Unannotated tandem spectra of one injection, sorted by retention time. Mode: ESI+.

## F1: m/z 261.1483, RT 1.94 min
- VERY STRONG, > 50 %: 216.8057 217.8848 243.1348
- STRONG, 15–50 %: 121.1131 146.9738 174.9882 215.1534 218.9910 219.9370 243.9915
- MEDIUM, 4–15 %: 129.1362 156.1071 162.9927 187.0599 191.1403 220.9450 225.1804 234.0334

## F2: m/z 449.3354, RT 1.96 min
- VERY STRONG, > 50 %: 431.0148 431.9186 432.9602
- STRONG, 15–50 %: 141.0981 290.3433 297.0232 404.7707 407.6892 408.9444 413.2278 414.2310
- MEDIUM, 4–15 %: 308.2315 309.1934 326.0888 350.1643 405.7717 437.8517 440.7186

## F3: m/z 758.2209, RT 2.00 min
- VERY STRONG, > 50 %: 280.9601 429.1185 503.1277
- STRONG, 15–50 %: 340.9991 355.0742 740.0718 741.1866
- MEDIUM, 4–15 %: 221.0841 410.3613 445.1076 673.9785 697.9237 713.8192 715.4153 731.3981 735.2855
- WEAK, ≤ 4 %: 719.1761 722.9542

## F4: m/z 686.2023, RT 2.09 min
- VERY STRONG, > 50 %: 431.1271
- STRONG, 15–50 %: 429.1210 430.0721
- MEDIUM, 4–15 %: 341.0526 343.0424 355.1290 356.1691 357.0784 445.2619 625.8715 626.8762 641.6951 642.8398 668.0316 668.9677
- WEAK, ≤ 4 %: 283.2401 644.0236 669.7321

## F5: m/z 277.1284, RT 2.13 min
- VERY STRONG, > 50 %: 203.1055 259.0888
- STRONG, 15–50 %: 231.0554 232.8594
- MEDIUM, 4–15 %: 165.0245 198.0299 217.0311 221.1121 233.8193 241.0738 249.2314
- WEAK, ≤ 4 %: 157.0408 161.1277 244.8502 259.9471

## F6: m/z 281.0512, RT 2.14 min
- VERY STRONG, > 50 %: 281.0507
- WEAK, ≤ 4 %: 95.0862 103.0094 104.9924 123.1158 140.9893 190.8368 200.8667 210.1266 239.8668

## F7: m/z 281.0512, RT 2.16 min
- VERY STRONG, > 50 %: 263.2141
- STRONG, 15–50 %: 245.2347
- MEDIUM, 4–15 %: 155.1221 165.0455 197.1852 207.1170 210.1308 217.1487 221.2050 223.0970 225.2003 235.2603 236.8405 237.9839 239.8488 246.1232 253.1944
- WEAK, ≤ 4 %: 224.2206

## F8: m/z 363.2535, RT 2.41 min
- VERY STRONG, > 50 %: 247.0670
- STRONG, 15–50 %: 99.0838 148.9673 265.0707 345.0089
- MEDIUM, 4–15 %: 346.0514

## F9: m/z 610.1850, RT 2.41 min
- VERY STRONG, > 50 %: 221.0841 285.0092 355.0696
- STRONG, 15–50 %: 149.0447 239.0946 266.9984 281.0506 299.0610 344.9755 400.9841 418.9947
- MEDIUM, 4–15 %: 167.0553 225.0443 268.9776 415.0328
- WEAK, ≤ 4 %: 326.9640 341.0176 359.0282

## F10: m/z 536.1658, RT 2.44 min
- VERY STRONG, > 50 %: 149.0447 281.0506 299.0613 415.0365
- STRONG, 15–50 %: 221.0841 344.9765 359.0278
- MEDIUM, 4–15 %: 147.0660 167.0552 223.0635 239.0952 326.9662 341.0165
- WEAK, ≤ 4 %: 355.0697

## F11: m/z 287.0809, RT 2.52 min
- VERY STRONG, > 50 %: 177.0427
- MEDIUM, 4–15 %: 188.9586 259.1734 269.1104 270.1118
- WEAK, ≤ 4 %: 171.1503 240.9422

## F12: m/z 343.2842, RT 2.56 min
- VERY STRONG, > 50 %: 231.0926 240.2358 325.1917
- STRONG, 15–50 %: 118.9778 243.1065 245.0967 262.9257 326.2217
- MEDIUM, 4–15 %: 283.1652 284.0583 298.0982 299.1046 301.6875 307.2769 311.3086 315.2064 316.1792 334.2454

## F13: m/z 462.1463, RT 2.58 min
- VERY STRONG, > 50 %: 445.1256 453.2711
- STRONG, 15–50 %: 444.1840
- MEDIUM, 4–15 %: 364.0305 381.6709 390.1313 397.0713 399.3771 405.4676 416.2586 417.0719 453.9259
- WEAK, ≤ 4 %: 299.3252 378.3831 404.2201 430.2292 439.3446 445.8499

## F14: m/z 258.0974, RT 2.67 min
- VERY STRONG, > 50 %: 160.0096 179.0470 223.0115 230.2376 240.0882
- STRONG, 15–50 %: 132.8894 147.1042 198.0846 203.0642 212.2334 247.3065
- MEDIUM, 4–15 %: 110.0814

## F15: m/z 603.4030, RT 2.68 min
- VERY STRONG, > 50 %: 585.2940 586.4490
- STRONG, 15–50 %: 221.0786 360.2080 369.2219 425.1196 464.3057 471.2369 504.2285 506.1284 532.2815 540.5209 553.5271 559.2523 560.1215 561.2188 567.2163 571.7875

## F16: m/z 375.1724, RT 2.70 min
- VERY STRONG, > 50 %: 319.1092 375.1719
- STRONG, 15–50 %: 263.0467

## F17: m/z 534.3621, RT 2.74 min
- VERY STRONG, > 50 %: 376.1753 377.1780 433.2407
- STRONG, 15–50 %: 432.2376 489.3030
- MEDIUM, 4–15 %: 375.1709 488.3001 534.3603
- WEAK, ≤ 4 %: 320.1131 431.2290

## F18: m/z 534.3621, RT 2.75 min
- VERY STRONG, > 50 %: 489.3220
- STRONG, 15–50 %: 433.2195 488.3576
- MEDIUM, 4–15 %: 432.2357

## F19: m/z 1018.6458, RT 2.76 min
- VERY STRONG, > 50 %: 1000.5103
- STRONG, 15–50 %: 533.1783 569.2999 570.1263 571.2297 778.5454 964.3679 977.8767 982.3948 983.3911 987.1027 996.0968 999.8235 1001.4569
- MEDIUM, 4–15 %: 410.0172 809.6554 947.8722 955.2369

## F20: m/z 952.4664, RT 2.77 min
- VERY STRONG, > 50 %: 934.6862 935.4907
- STRONG, 15–50 %: 916.8525 933.9596
- MEDIUM, 4–15 %: 612.1176 865.6888 894.6803 896.2131 897.2150 898.3782 908.4938 909.8533 917.6429 918.7932 930.4875 937.8445 942.9403 943.6190

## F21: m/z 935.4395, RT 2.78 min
- VERY STRONG, > 50 %: 375.1724 431.2321
- STRONG, 15–50 %: 319.1077 393.0820
- MEDIUM, 4–15 %: 97.8561 156.0080 231.8723 301.9489 340.8503 375.3006 441.9844 468.1253 516.6642 656.1584 707.1234 889.2046

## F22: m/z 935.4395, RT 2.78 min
- VERY STRONG, > 50 %: 487.2781
- STRONG, 15–50 %: 375.1155 431.2160
- WEAK, ≤ 4 %: 263.0481 319.0028

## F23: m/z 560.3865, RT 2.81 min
- VERY STRONG, > 50 %: 487.2361 543.2905
- STRONG, 15–50 %: 431.3257 497.3684 542.4084 551.1664 552.1132
- MEDIUM, 4–15 %: 228.1965 417.3255 453.3080 462.2156 495.3318 505.1602 509.9947 515.3306 521.7717 525.2892 548.4210

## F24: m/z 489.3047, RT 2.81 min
- VERY STRONG, > 50 %: 376.1756 377.1778
- STRONG, 15–50 %: 433.2396
- MEDIUM, 4–15 %: 320.1121 321.1151 375.1745
- WEAK, ≤ 4 %: 319.1096 432.2419

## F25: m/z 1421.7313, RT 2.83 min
- VERY STRONG, > 50 %: 1401.6259
- STRONG, 15–50 %: 674.4835 1122.8477 1305.9285 1355.4976 1395.7074 1403.7960
- MEDIUM, 4–15 %: 719.8965 1095.7985 1294.8695 1367.4114

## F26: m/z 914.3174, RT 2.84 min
- VERY STRONG, > 50 %: 895.6666 904.7562
- STRONG, 15–50 %: 705.4910 721.1588 787.8011 821.2037 850.9010 870.6548 878.0343 884.0210 885.3973 887.0385 891.9797 896.7032 900.0068 903.6650
- MEDIUM, 4–15 %: 889.9891 906.4921

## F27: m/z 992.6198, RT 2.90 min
- VERY STRONG, > 50 %: 955.1267 973.1959 984.3718
- STRONG, 15–50 %: 499.1768 652.5205 936.0581 937.4634 946.4258 954.4376 959.8878 963.4371 966.6365 967.4741 972.1925 974.2250 976.9972 983.4821 986.2286

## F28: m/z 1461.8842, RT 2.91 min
- VERY STRONG, > 50 %: 1384.7150 1409.9636 1420.3965 1436.0719
- STRONG, 15–50 %: 606.6210 791.9418 1018.1482 1129.5582 1387.6691 1395.5167 1403.5911 1416.6586 1423.7590 1427.3115 1430.8538 1435.1334 1443.9572 1444.8289

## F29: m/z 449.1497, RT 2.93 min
- VERY STRONG, > 50 %: 337.0233 393.0859
- MEDIUM, 4–15 %: 260.9924 449.1495
- WEAK, ≤ 4 %: 114.0913

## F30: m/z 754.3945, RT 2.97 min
- VERY STRONG, > 50 %: 735.5726 736.7786
- STRONG, 15–50 %: 267.0016 348.1294 392.3518 463.2886 469.4461 567.4236 608.5552 618.3882 623.0435 657.5841 686.4277 719.3829 722.4644 737.5588 744.2091 744.9985

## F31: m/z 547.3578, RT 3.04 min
- VERY STRONG, > 50 %: 487.3443 523.9705 529.3380 530.3768
- STRONG, 15–50 %: 355.3585 417.2098 474.8281 481.8618 484.2351 491.1548 501.3867 503.4510 505.8187 511.3349 531.0599
- MEDIUM, 4–15 %: 470.2255 522.4240 538.7639

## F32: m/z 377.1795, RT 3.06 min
- VERY STRONG, > 50 %: 321.1153 377.1778
- STRONG, 15–50 %: 264.0500 265.0524 320.1125
- MEDIUM, 4–15 %: 263.0469

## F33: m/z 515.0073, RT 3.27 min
- VERY STRONG, > 50 %: 186.9949
- STRONG, 15–50 %: 104.9922 268.9979

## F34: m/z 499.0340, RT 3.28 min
- VERY STRONG, > 50 %: 104.9923 186.9949
- STRONG, 15–50 %: 128.9534 171.0215
- MEDIUM, 4–15 %: 253.0249 268.9979
- WEAK, ≤ 4 %: 405.0009 424.6855

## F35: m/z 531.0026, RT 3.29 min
- VERY STRONG, > 50 %: 226.9875
- STRONG, 15–50 %: 144.9845 186.9950 268.9984
- MEDIUM, 4–15 %: 104.9925

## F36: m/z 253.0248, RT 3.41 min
- VERY STRONG, > 50 %: 235.1167
- STRONG, 15–50 %: 217.1635
- MEDIUM, 4–15 %: 137.1835 141.0922 147.0485 193.1058 195.0469 197.0477 207.2173 209.1234 211.0630
- WEAK, ≤ 4 %: 171.0808 176.9410 183.2009 225.2121 236.1166

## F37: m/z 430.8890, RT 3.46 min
- VERY STRONG, > 50 %: 320.9158
- STRONG, 15–50 %: 318.8949
- MEDIUM, 4–15 %: 208.9197 210.9125

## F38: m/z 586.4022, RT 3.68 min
- VERY STRONG, > 50 %: 487.3344
- STRONG, 15–50 %: 568.2319 569.3390 586.4004
- MEDIUM, 4–15 %: 431.3080 453.3360 459.3978 528.0776 529.7941 542.1926 543.0750 554.2950 564.1177 565.6404 577.3849 578.3370 579.6760 580.8431

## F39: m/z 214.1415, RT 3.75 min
- VERY STRONG, > 50 %: 158.0987 196.1654 197.1356
- STRONG, 15–50 %: 169.0891
- MEDIUM, 4–15 %: 136.1360 140.0873 141.0184 144.0258 156.1925 164.1682 170.1142 182.1282 185.1905
- WEAK, ≤ 4 %: 90.0946 109.0817 129.0625 179.1923 186.1959

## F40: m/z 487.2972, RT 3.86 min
- VERY STRONG, > 50 %: 375.1715
- STRONG, 15–50 %: 128.9535 319.1090
- MEDIUM, 4–15 %: 184.8881 431.2334 446.8471

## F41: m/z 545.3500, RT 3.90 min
- VERY STRONG, > 50 %: 459.9218 461.1570 500.9178 527.1055 528.0856
- STRONG, 15–50 %: 370.1692 440.1643 469.1972 482.7429 487.2538 499.2099 502.0666 508.9889 510.3037 513.1293 517.1828 529.3056 535.9706

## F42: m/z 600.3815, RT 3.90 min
- VERY STRONG, > 50 %: 114.0915
- STRONG, 15–50 %: 128.9535 375.1705 431.2371
- MEDIUM, 4–15 %: 90.8586 133.0851 180.8322 184.8710 230.1628 273.2333 352.2552 379.7798 398.0028 404.4515 435.2115 502.9882 531.2522 550.0190

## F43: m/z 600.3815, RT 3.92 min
- VERY STRONG, > 50 %: 487.3498
- STRONG, 15–50 %: 486.7489 514.8787 515.8269 555.9506 582.1851 591.2509
- MEDIUM, 4–15 %: 431.2436 459.3030 501.8105 524.1002 537.1738 548.7312 557.1799 566.1140 570.0699 583.0359 588.0405

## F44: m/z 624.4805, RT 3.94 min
- VERY STRONG, > 50 %: 566.4690
- STRONG, 15–50 %: 221.0997 295.1363 369.1627 538.9771 606.1362 607.1875
- MEDIUM, 4–15 %: 395.0946 437.3395 443.2778 494.2840 517.0472 564.7811 579.5744 580.7566 588.7882 596.8299 602.3301

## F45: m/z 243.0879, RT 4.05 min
- VERY STRONG, > 50 %: 199.1520 225.1695 226.1469
- STRONG, 15–50 %: 155.0750 161.0297 169.0861 183.1353 185.0299 197.0654 198.0570 211.0659
- MEDIUM, 4–15 %: 110.1042 126.0831 127.1189 143.0999 154.0115 181.9816 189.0759

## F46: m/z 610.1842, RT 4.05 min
- VERY STRONG, > 50 %: 355.0696
- STRONG, 15–50 %: 149.0448 221.0841 285.0095 299.0614
- MEDIUM, 4–15 %: 239.0942 266.9986 281.0508 400.9848 415.0368 418.9942
- WEAK, ≤ 4 %: 167.0551 344.9749

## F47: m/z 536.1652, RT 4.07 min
- VERY STRONG, > 50 %: 149.0447 281.0507 299.0613
- STRONG, 15–50 %: 221.0843 344.9760 415.0365
- MEDIUM, 4–15 %: 128.9534 147.0656 167.0552 223.0634 225.0422 239.0944 326.9649 341.0173 359.0275
- WEAK, ≤ 4 %: 184.0728 283.0306 355.0713

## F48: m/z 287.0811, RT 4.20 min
- VERY STRONG, > 50 %: 177.0442 269.1664
- STRONG, 15–50 %: 242.9909
- MEDIUM, 4–15 %: 255.1006 257.0360 270.1874 270.9889
- WEAK, ≤ 4 %: 155.0242 199.2523 205.0266 225.1037 241.2055

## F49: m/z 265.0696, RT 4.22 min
- VERY STRONG, > 50 %: 247.1859
- STRONG, 15–50 %: 206.1368
- MEDIUM, 4–15 %: 133.1175 151.1448 189.0439 191.1059 205.0759 207.1697 209.0654 219.2271 223.2617 229.1439 248.1425
- WEAK, ≤ 4 %: 135.1262 149.0067 155.1346 201.1591 220.9246

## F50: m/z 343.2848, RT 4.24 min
- VERY STRONG, > 50 %: 231.1719 240.2259 243.1117 325.0549
- STRONG, 15–50 %: 119.0448 283.3145 298.9615 326.1718
- MEDIUM, 4–15 %: 101.0248 113.0634 171.1170 223.0456 247.2644 258.8322 282.1358 285.2334 298.1815 299.9676

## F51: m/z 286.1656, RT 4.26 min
- VERY STRONG, > 50 %: 242.1152
- STRONG, 15–50 %: 154.0698 269.0536
- MEDIUM, 4–15 %: 198.1351 200.1536 240.1406 251.1809 268.0837
- WEAK, ≤ 4 %: 226.1303 243.1637 249.7838

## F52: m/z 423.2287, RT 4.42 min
- VERY STRONG, > 50 %: 405.0619 414.8721
- STRONG, 15–50 %: 212.1462 338.8876 363.0454 363.7358 365.1066 378.9125 379.9447 387.1455 405.8352
- MEDIUM, 4–15 %: 216.0522 273.2513 327.3168 340.9023 350.2347 382.1264 393.0855

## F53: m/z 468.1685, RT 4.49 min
- VERY STRONG, > 50 %: 212.2041 382.8002 409.4957 450.0165 451.1794
- STRONG, 15–50 %: 325.9879 386.8920 405.1057 407.8441 411.1922 423.3687 424.2091 425.0896 427.2085 431.7522 433.2142 434.3284 459.4236

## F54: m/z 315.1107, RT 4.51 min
- VERY STRONG, > 50 %: 297.1549
- STRONG, 15–50 %: 117.1254 187.1715 241.1732 269.2115 273.0733 298.1905
- MEDIUM, 4–15 %: 171.1953 185.1278 207.0030 213.1596 223.0605 230.0185 231.2407 243.2533 255.0955 274.0181 279.2323

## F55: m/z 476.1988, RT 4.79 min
- VERY STRONG, > 50 %: 459.1519
- STRONG, 15–50 %: 369.0819 458.1819
- MEDIUM, 4–15 %: 221.1341 295.1227
- WEAK, ≤ 4 %: 431.8873 443.1779

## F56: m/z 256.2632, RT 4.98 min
- VERY STRONG, > 50 %: 159.0191
- STRONG, 15–50 %: 238.1082 239.0940
- MEDIUM, 4–15 %: 131.1119 198.1477 215.9170 220.2007 221.0807 224.1727
- WEAK, ≤ 4 %: 197.1383 210.2008

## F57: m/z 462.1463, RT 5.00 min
- VERY STRONG, > 50 %: 445.1071
- MEDIUM, 4–15 %: 404.1639 417.9787 444.3556
- WEAK, ≤ 4 %: 362.0020 401.9228 420.8876 425.7841 443.3278

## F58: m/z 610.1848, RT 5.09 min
- VERY STRONG, > 50 %: 355.0698
- STRONG, 15–50 %: 149.0448 221.0842 281.0508 285.0094
- MEDIUM, 4–15 %: 239.0946 266.9981 299.0617 344.9763 400.9842 415.0367 418.9956

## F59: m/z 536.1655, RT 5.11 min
- VERY STRONG, > 50 %: 149.0448 281.0507 299.0614
- STRONG, 15–50 %: 221.0844 344.9768 415.0364
- MEDIUM, 4–15 %: 147.0654 167.0552 223.0637 225.0428 326.9659 341.0200 359.0279
- WEAK, ≤ 4 %: 239.0929

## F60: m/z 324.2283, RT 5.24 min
- VERY STRONG, > 50 %: 212.1582 254.1440
- STRONG, 15–50 %: 256.1466 306.1426
- MEDIUM, 4–15 %: 142.1790 185.9989 210.1476 264.0183 280.3321 307.1726
- WEAK, ≤ 4 %: 227.1692

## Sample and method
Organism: Homo sapiens
Acquired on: LTQ Orbitrap Velos
Extract: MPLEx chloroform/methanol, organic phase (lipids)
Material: cultured lung cells, lipid extract
Treatment: mock infection
Time: 7 h
Method: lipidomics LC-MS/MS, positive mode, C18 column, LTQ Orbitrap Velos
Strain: Calu-3
Study: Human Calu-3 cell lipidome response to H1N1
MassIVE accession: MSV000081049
